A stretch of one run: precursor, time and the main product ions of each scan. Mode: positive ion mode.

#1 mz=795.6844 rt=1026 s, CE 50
84.081 -> 0.704
86.096 -> 0.326
110.072 -> 1.000
748.236 -> 0.268

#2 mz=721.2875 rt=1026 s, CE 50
719.103 -> 1.000

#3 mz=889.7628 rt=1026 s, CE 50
654.344 -> 0.722
767.436 -> 1.000
866.498 -> 0.729

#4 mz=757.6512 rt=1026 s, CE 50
467.190 -> 0.681
477.236 -> 0.475
654.361 -> 1.000
736.395 -> 0.476
754.252 -> 0.994

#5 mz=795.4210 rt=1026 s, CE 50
110.071 -> 0.714
126.699 -> 0.552
228.423 -> 1.000

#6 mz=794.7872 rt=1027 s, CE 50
84.081 -> 1.000
86.096 -> 0.713
110.071 -> 0.764
435.231 -> 0.688

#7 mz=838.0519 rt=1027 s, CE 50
110.071 -> 1.000
129.103 -> 0.559
129.690 -> 0.450
228.419 -> 0.429
366.064 -> 0.406

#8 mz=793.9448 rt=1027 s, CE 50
86.097 -> 0.651
110.071 -> 1.000
500.304 -> 0.557
707.345 -> 0.565

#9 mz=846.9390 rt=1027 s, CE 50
554.293 -> 0.952
654.343 -> 1.000

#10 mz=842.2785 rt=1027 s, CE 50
467.189 -> 0.562
654.354 -> 0.705
726.380 -> 0.571
767.442 -> 1.000
768.457 -> 0.776
836.488 -> 0.679
837.504 -> 0.716
839.826 -> 0.952

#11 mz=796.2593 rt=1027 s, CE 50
468.279 -> 1.000

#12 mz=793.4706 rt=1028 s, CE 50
110.071 -> 1.000
111.071 -> 0.649
125.913 -> 0.646
129.844 -> 0.673
132.105 -> 0.621
134.038 -> 0.703
160.009 -> 0.668
161.147 -> 0.691
162.942 -> 0.625
165.134 -> 0.610
173.221 -> 0.616
197.905 -> 0.605
201.252 -> 0.685
261.946 -> 0.697
265.203 -> 0.651
323.668 -> 0.721
334.899 -> 0.697
359.856 -> 0.638
362.419 -> 0.674
425.165 -> 0.666
428.941 -> 0.714
432.948 -> 0.648
452.292 -> 0.620
468.499 -> 0.640
507.727 -> 0.666
543.054 -> 0.886
569.794 -> 0.703
574.312 -> 0.730
599.082 -> 0.619
625.014 -> 0.656
625.506 -> 0.652
626.697 -> 0.614
660.337 -> 0.703
668.523 -> 0.715
677.549 -> 0.641
788.894 -> 0.716

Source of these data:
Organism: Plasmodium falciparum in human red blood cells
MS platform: Thermo Orbitrap Exploris 240
Treatment: vehicle (DMSO)
Strain: PfD7-GFP
Material: red blood cells
Time: 12 h
Health: infected
This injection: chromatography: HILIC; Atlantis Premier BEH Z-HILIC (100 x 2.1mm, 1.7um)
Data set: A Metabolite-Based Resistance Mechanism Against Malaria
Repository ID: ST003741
